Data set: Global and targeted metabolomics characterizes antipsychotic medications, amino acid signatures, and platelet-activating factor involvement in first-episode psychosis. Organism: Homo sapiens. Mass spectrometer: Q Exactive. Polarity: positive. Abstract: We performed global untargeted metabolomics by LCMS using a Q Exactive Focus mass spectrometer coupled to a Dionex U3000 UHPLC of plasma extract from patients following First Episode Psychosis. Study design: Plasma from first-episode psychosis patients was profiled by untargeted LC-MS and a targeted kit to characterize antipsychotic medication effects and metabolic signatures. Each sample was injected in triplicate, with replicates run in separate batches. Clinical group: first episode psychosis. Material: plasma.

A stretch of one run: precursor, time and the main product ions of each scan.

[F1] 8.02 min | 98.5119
strong (>30%): 56.965
medium (5-30%): 51.970 55.935 67.960 72.937 90.948 91.926

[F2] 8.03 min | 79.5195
strong (>30%): 56.965
medium (5-30%): 53.003
weak (<5%): 50.964 53.455 54.980 63.081 63.998 73.900 77.721

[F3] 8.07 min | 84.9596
strong (>30%): 56.965
medium (5-30%): 71.952 84.960
weak (<5%): 53.002 53.946

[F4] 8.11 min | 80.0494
strong (>30%): 53.002 56.965 80.050
medium (5-30%): 63.998

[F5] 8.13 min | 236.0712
strong (>30%): 56.965 231.995
medium (5-30%): 73.991 92.001 236.072

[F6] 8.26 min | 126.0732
strong (>30%): 56.965 84.960 102.970
medium (5-30%): 71.952 93.037 120.981

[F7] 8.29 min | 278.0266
strong (>30%): 56.965 231.995 250.006
medium (5-30%): 73.991 74.975 213.984 236.071 237.075 255.011 273.021

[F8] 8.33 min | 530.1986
strong (>30%): 56.965 443.141
medium (5-30%): 172.943 190.953 195.959 213.969 425.131 484.166 507.184
weak (<5%): 444.142

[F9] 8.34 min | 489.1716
strong (>30%): 56.965
medium (5-30%): 172.942 190.953 195.959 213.969 425.129 443.141 466.155 484.166
weak (<5%): 407.119

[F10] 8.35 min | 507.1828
strong (>30%): 56.965
medium (5-30%): 72.937 190.954 213.968 443.141 507.181
weak (<5%): 172.942 195.958 357.169 484.168

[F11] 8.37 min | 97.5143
strong (>30%): 56.965
medium (5-30%): 55.935 72.937 90.948
weak (<5%): 87.004

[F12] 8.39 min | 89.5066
strong (>30%): 55.935 56.965 72.937
weak (<5%): 57.935

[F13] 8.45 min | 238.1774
strong (>30%): 56.965 238.178
medium (5-30%): 73.991 84.960 231.995
weak (<5%): 61.991 88.980 217.196 222.003

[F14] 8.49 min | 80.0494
strong (>30%): 53.003 56.965 80.049
medium (5-30%): 60.958 63.998 74.923

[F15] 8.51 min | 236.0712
strong (>30%): 56.965
medium (5-30%): 73.991 231.994
weak (<5%): 55.935 56.925 101.932 196.169

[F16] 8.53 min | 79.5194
strong (>30%): 53.003 56.965
medium (5-30%): 63.998
weak (<5%): 50.577 55.018 66.129

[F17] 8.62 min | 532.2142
strong (>30%): 56.965
medium (5-30%): 172.942 190.953 195.959 213.969 445.157 486.184 509.199
weak (<5%): 91.923 427.146

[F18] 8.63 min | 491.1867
strong (>30%): 56.965
medium (5-30%): 172.942 190.953 195.958 213.969 445.158 486.183
weak (<5%): 427.146

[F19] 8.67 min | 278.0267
strong (>30%): 56.965 231.995 250.006
medium (5-30%): 73.991 74.975 236.071 255.011 273.021
weak (<5%): 232.999 251.009

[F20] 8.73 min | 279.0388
strong (>30%): 56.965 231.995 279.039
medium (5-30%): 73.991 149.023 251.007 255.011
weak (<5%): 213.985 252.001

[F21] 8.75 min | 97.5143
strong (>30%): 56.965
medium (5-30%): 55.935 72.937 87.004 90.948

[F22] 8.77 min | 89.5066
strong (>30%): 55.935 56.965 72.937
weak (<5%): 50.947 51.044 57.935 71.077 87.004

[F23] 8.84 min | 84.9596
strong (>30%): 56.965
medium (5-30%): 53.003 71.952 84.960
weak (<5%): 50.952 51.025

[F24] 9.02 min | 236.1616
strong (>30%): 56.965 231.995
medium (5-30%): 73.991 236.162
weak (<5%): 51.023 55.935 69.070 101.932 104.070 196.170

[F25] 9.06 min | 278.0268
strong (>30%): 56.965 231.995 250.005
medium (5-30%): 74.975 236.071 251.008 255.011 273.022
weak (<5%): 73.991 237.074

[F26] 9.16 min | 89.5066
strong (>30%): 55.935 56.965 72.937
weak (<5%): 51.027 57.935

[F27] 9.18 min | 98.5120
strong (>30%): 56.965 72.937
medium (5-30%): 55.935 59.942 78.910

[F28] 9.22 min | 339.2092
strong (>30%): 56.965 84.960 339.211
medium (5-30%): 58.995 69.070 70.977 102.970 294.114 316.053

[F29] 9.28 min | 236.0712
strong (>30%): 56.965 231.995
medium (5-30%): 216.028 236.072
weak (<5%): 56.051 56.905 59.996 96.861 101.932 142.155

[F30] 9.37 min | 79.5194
strong (>30%): 53.002 56.965
medium (5-30%): 52.010 57.349 63.998
weak (<5%): 54.061 59.968

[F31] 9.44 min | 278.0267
strong (>30%): 56.965 231.995 250.005
medium (5-30%): 73.991 74.975 236.071 255.011 273.022
weak (<5%): 237.074 251.009

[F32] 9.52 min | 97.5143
strong (>30%): 56.965
medium (5-30%): 55.935 72.937 90.948
weak (<5%): 87.004

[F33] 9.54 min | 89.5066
strong (>30%): 55.935 56.965 72.937
medium (5-30%): 57.935

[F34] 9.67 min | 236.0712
strong (>30%): 56.965 231.995
medium (5-30%): 196.169 236.071
weak (<5%): 55.935 73.991 129.888 149.188 163.984

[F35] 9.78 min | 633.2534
strong (>30%): 299.138 633.254
medium (5-30%): 55.018 211.123 300.146 301.119 325.988 429.164 494.464 622.931

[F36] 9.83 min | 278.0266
strong (>30%): 56.965 231.995 250.006
medium (5-30%): 74.975 236.071 255.011 273.021
weak (<5%): 73.991 213.984 251.008

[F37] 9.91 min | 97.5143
strong (>30%): 56.965
medium (5-30%): 55.935 72.937 90.948

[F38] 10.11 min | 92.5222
strong (>30%): 52.019 59.930 60.958 62.929
medium (5-30%): 56.965 58.961 61.928
weak (<5%): 51.023 53.003 53.022

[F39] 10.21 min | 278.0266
strong (>30%): 56.965 231.995 250.005
medium (5-30%): 236.072 255.012 273.021
weak (<5%): 73.991 149.024 219.056 237.075

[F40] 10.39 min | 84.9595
strong (>30%): 56.965
medium (5-30%): 71.952 84.960
weak (<5%): 52.048 82.006

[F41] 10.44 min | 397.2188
strong (>30%): 397.220
medium (5-30%): 184.073
weak (<5%): 86.096 94.943 95.949 98.984 106.067 140.146 153.982 264.269

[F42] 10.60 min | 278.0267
strong (>30%): 56.965 231.995 250.006
medium (5-30%): 73.991 236.071 255.010
weak (<5%): 213.985 232.999 251.008 273.021

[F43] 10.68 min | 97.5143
strong (>30%): 56.965
medium (5-30%): 55.935 72.937 90.948
weak (<5%): 56.050

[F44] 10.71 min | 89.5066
strong (>30%): 55.935 56.965 72.937
medium (5-30%): 57.935 87.004
weak (<5%): 56.932

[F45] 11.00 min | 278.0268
strong (>30%): 56.965 231.995 250.006
medium (5-30%): 73.991 236.071 255.011
weak (<5%): 213.983 232.998 251.007 273.022

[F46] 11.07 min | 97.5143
strong (>30%): 56.965
medium (5-30%): 55.935 72.937 90.948
weak (<5%): 91.922

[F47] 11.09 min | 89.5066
strong (>30%): 55.935 56.965 72.937
medium (5-30%): 57.935

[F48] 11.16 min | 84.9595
strong (>30%): 56.965 84.960
medium (5-30%): 53.003 71.952

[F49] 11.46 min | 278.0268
strong (>30%): 56.965 231.995 250.006
medium (5-30%): 74.975 236.072 255.011 273.022
weak (<5%): 73.991 237.075 251.009

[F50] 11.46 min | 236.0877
strong (>30%): 56.965 231.995
medium (5-30%): 73.991 135.080 196.169
weak (<5%): 55.055 55.935 57.070 74.975 107.085

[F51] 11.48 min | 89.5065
strong (>30%): 55.935 56.965 72.937
medium (5-30%): 57.935 71.898

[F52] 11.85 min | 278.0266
strong (>30%): 56.965 231.995 250.006
medium (5-30%): 73.991 91.923 236.071 255.011 273.022
weak (<5%): 213.984 232.044

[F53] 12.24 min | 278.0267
strong (>30%): 56.965 231.995 250.006
medium (5-30%): 73.991 236.072 255.011
weak (<5%): 67.054 232.997 237.074 273.021

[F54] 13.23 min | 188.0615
strong (>30%): 56.965 57.070
medium (5-30%): 53.003 55.935 72.937 73.991 88.022 90.948 106.905 164.984

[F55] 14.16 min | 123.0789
strong (>30%): 56.965 88.023
medium (5-30%): 79.018
weak (<5%): 50.015 51.023 70.013 93.058 95.049 97.028

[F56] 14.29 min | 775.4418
strong (>30%): 399.217
medium (5-30%): 86.096 125.000 159.008 184.073 313.180 400.222
weak (<5%): 60.081 185.077

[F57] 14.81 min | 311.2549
strong (>30%): 311.256
medium (5-30%): 55.054 57.070 69.070 81.070 91.923 109.102 122.149 291.826

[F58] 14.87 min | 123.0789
strong (>30%): 82.052
medium (5-30%): 56.965 95.049
weak (<5%): 50.016 53.039 56.050 79.054 83.056 83.060 123.079
